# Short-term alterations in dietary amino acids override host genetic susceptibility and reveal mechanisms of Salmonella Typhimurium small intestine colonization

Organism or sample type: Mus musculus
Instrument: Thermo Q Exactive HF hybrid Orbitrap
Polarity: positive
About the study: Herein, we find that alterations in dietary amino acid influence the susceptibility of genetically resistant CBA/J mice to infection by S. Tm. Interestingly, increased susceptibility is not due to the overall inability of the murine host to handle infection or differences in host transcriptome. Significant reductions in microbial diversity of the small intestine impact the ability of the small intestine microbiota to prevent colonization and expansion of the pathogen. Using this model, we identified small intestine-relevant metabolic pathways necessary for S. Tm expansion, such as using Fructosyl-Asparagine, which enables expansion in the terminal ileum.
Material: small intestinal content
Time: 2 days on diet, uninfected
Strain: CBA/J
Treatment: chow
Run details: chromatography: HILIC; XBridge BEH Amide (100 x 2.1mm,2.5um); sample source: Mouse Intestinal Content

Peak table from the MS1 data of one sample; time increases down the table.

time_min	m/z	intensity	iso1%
2.32	227.103	3.8e5	-
2.33	401.182	5.3e5	-
2.33	516.280	5.1e5	37
2.33	204.087	3.6e5	-
2.33	158.118	3.8e5	-
2.34	482.324	4.7e5	-
2.34	324.155	5.1e5	18
2.35	118.086	3.8e5	-
2.35	1000.604	6.7e5	-
2.35	409.173	5.4e5	-
2.36	328.187	1.5e6	-
2.36	410.181	1.3e6	-
2.36	198.087	4.4e5	-
2.37	301.118	5.7e5	-
2.38	121.040	1.6e6	-
2.40	580.352	2.0e6	-
2.40	638.347	1.2e6	37
2.40	93.045	5.5e5	-
2.40	995.569	3.9e5	-
2.40	362.171	3.8e5	-
2.40	999.601	1.1e6	-
2.40	183.057	5.5e5	-
2.40	652.326	6.5e5	41
2.42	222.087	4.6e5	14
2.42	621.266	4.4e5	40
2.42	146.118	3.7e5	-
2.42	516.250	5.0e5	35
2.43	519.114	1.0e6	26
2.43	340.187	8.5e5	19
2.43	1013.580	6.7e5	63
2.43	581.355	6.4e5	-
2.43	650.390	5.8e5	47
2.43	533.316	1.5e6	-
2.43	497.276	1.5e6	-
2.43	533.306	1.4e6	-
2.43	519.327	1.2e6	-
2.43	489.310	9.2e5	-
2.43	218.096	7.7e5	-
2.43	139.054	3.6e5	-
2.46	102.128	6.9e5	-
